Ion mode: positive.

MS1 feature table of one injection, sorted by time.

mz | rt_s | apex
526.504 | 976 | 4.5e1
601.511 | 976 | 2.6e1
111.526 | 976 | 2.4e1
714.643 | 976 | 2.2e1
136.025 | 976 | 2.1e1
636.112 | 976 | 1.9e1
495.449 | 976 | 1.6e1
642.557 | 976 | 3.7e1
520.446 | 976 | 3.5e1
507.428 | 976 | 1.4e1
713.630 | 976 | 1.4e1
147.935 | 976 | 1.3e1
526.495 | 977 | 4.8e1
510.472 | 977 | 4.7e1
184.984 | 977 | 3.8e1
441.290 | 977 | 3.2e1
517.407 | 977 | 1.3e1
658.580 | 977 | 6.0e1
522.473 | 977 | 4.8e1
560.486 | 977 | 3.5e1
549.476 | 977 | 3.2e1
226.946 | 977 | 2.9e1
730.666 | 977 | 2.4e1
158.968 | 977 | 2.2e1
182.960 | 977 | 1.7e1
557.538 | 977 | 1.2e1
621.576 | 978 | 4.6e1
565.505 | 978 | 4.4e1
637.604 | 978 | 4.1e1
544.445 | 978 | 1.7e1
536.484 | 978 | 5.4e1
607.557 | 978 | 5.2e1
674.608 | 978 | 5.1e1
540.510 | 978 | 4.5e1
184.987 | 978 | 3.4e1
539.508 | 978 | 3.2e1
555.539 | 978 | 2.8e1
182.190 | 978 | 2.1e1
597.448 | 978 | 1.8e1
659.574 | 979 | 3.2e1
813.620 | 979 | 1.8e1
633.568 | 979 | 4.7e1
589.509 | 979 | 3.6e1
102.098 | 979 | 2.0e1
562.492 | 980 | 5.9e1
643.540 | 980 | 3.0e1
587.497 | 980 | 2.8e1
527.502 | 980 | 2.4e1
744.664 | 980 | 2.3e1
718.665 | 980 | 3.4e1
265.956 | 980 | 2.7e1
641.539 | 980 | 2.7e1
572.476 | 980 | 2.6e1
494.425 | 980 | 2.2e1
518.434 | 980 | 1.8e1
567.524 | 981 | 5.8e1
605.530 | 981 | 5.5e1
595.556 | 981 | 4.8e1
702.626 | 981 | 4.4e1
579.530 | 981 | 4.5e1
574.495 | 981 | 4.0e1
570.566 | 981 | 3.2e1
511.473 | 981 | 2.3e1
158.963 | 981 | 2.3e1
808.653 | 981 | 1.2e1
503.408 | 981 | 1.2e1
581.540 | 982 | 4.7e1
584.554 | 982 | 3.7e1
103.963 | 982 | 2.9e1
140.996 | 982 | 2.4e1
243.878 | 982 | 2.1e1
674.599 | 982 | 5.3e1
656.569 | 982 | 4.3e1
556.537 | 982 | 3.6e1
521.451 | 982 | 2.6e1
739.670 | 982 | 1.9e1
141.989 | 982 | 1.6e1
616.533 | 983 | 5.7e1
630.557 | 983 | 5.7e1
640.570 | 983 | 4.9e1
563.498 | 983 | 3.5e1
102.135 | 983 | 2.4e1
524.488 | 983 | 5.6e1
562.499 | 983 | 5.5e1
635.577 | 983 | 5.3e1
548.480 | 983 | 5.1e1
577.512 | 983 | 4.1e1
496.452 | 983 | 3.2e1
143.963 | 983 | 3.2e1
539.499 | 983 | 3.0e1
712.628 | 983 | 2.3e1
544.464 | 983 | 2.3e1
600.504 | 984 | 3.7e1
689.616 | 984 | 3.7e1
710.614 | 984 | 3.5e1
704.651 | 984 | 3.3e1
226.953 | 984 | 2.7e1
464.374 | 984 | 1.6e1
124.093 | 984 | 9.2e0
610.579 | 984 | 6.2e1
694.633 | 984 | 5.0e1
534.473 | 984 | 3.5e1
675.601 | 984 | 3.2e1
182.194 | 984 | 2.0e1
638.173 | 984 | 1.9e1
136.026 | 984 | 1.2e1
458.445 | 984 | 1.1e1
624.590 | 985 | 5.9e1
553.518 | 985 | 4.2e1
615.513 | 985 | 3.2e1
587.489 | 985 | 2.7e1
748.626 | 985 | 1.5e1
588.514 | 985 | 5.3e1
631.535 | 985 | 4.8e1
605.541 | 985 | 3.9e1
643.552 | 985 | 3.2e1
537.480 | 985 | 3.2e1
716.650 | 985 | 3.0e1
601.505 | 985 | 2.9e1
535.454 | 985 | 2.7e1
737.675 | 985 | 1.6e1
639.493 | 985 | 1.5e1
678.637 | 986 | 5.8e1
554.530 | 986 | 5.3e1
591.519 | 986 | 4.8e1
672.593 | 986 | 4.1e1
273.162 | 986 | 3.5e1
614.147 | 986 | 1.9e1
638.609 | 986 | 6.4e1
185.116 | 986 | 1.3e1
170.095 | 986 | 1.3e1
602.523 | 987 | 5.3e1
586.506 | 987 | 2.9e1
585.457 | 987 | 1.6e1
614.508 | 987 | 3.9e1
707.672 | 987 | 2.6e1
760.638 | 987 | 2.2e1
338.327 | 987 | 1.9e1
140.999 | 987 | 1.7e1
105.959 | 987 | 1.3e1
243.883 | 987 | 1.3e1
540.516 | 988 | 4.6e1
647.580 | 988 | 4.6e1
146.982 | 988 | 4.3e1
526.497 | 988 | 4.2e1
670.585 | 988 | 3.9e1
551.504 | 988 | 3.6e1
673.577 | 988 | 3.6e1
589.506 | 988 | 3.5e1
129.992 | 988 | 3.0e1
561.481 | 988 | 3.0e1
215.126 | 988 | 2.9e1
698.595 | 988 | 2.9e1
496.456 | 988 | 2.5e1
470.454 | 988 | 2.0e1
141.983 | 988 | 8.1e0
646.584 | 989 | 6.3e1
550.501 | 989 | 5.9e1
630.551 | 989 | 5.9e1
813.450 | 989 | 5.4e1
548.489 | 989 | 4.6e1
526.508 | 989 | 4.1e1
631.546 | 989 | 3.8e1
690.632 | 989 | 3.8e1
611.589 | 989 | 3.2e1
555.530 | 989 | 3.0e1
547.474 | 989 | 2.7e1
514.504 | 989 | 1.8e1
752.652 | 989 | 1.4e1
927.190 | 989 | 1.3e1
406.295 | 989 | 1.3e1
607.556 | 989 | 5.8e1
619.559 | 989 | 5.2e1
642.552 | 989 | 3.9e1
698.608 | 989 | 3.5e1
629.526 | 989 | 3.1e1
728.619 | 989 | 2.9e1
621.567 | 990 | 5.9e1
602.525 | 990 | 4.7e1
556.531 | 990 | 2.9e1
535.464 | 990 | 2.8e1
730.630 | 990 | 2.8e1
520.457 | 990 | 2.7e1
533.455 | 990 | 2.3e1
545.430 | 990 | 2.0e1
559.455 | 990 | 1.9e1
633.573 | 990 | 5.2e1
603.522 | 990 | 4.0e1
617.554 | 990 | 3.1e1
684.582 | 990 | 2.7e1
498.479 | 990 | 2.5e1
103.965 | 990 | 2.1e1
821.500 | 990 | 1.2e1
745.714 | 991 | 9.9e0
149.932 | 991 | 9.1e0
635.586 | 991 | 4.5e1
591.531 | 991 | 4.1e1
569.546 | 991 | 3.3e1
273.154 | 991 | 3.0e1
391.274 | 991 | 1.9e1
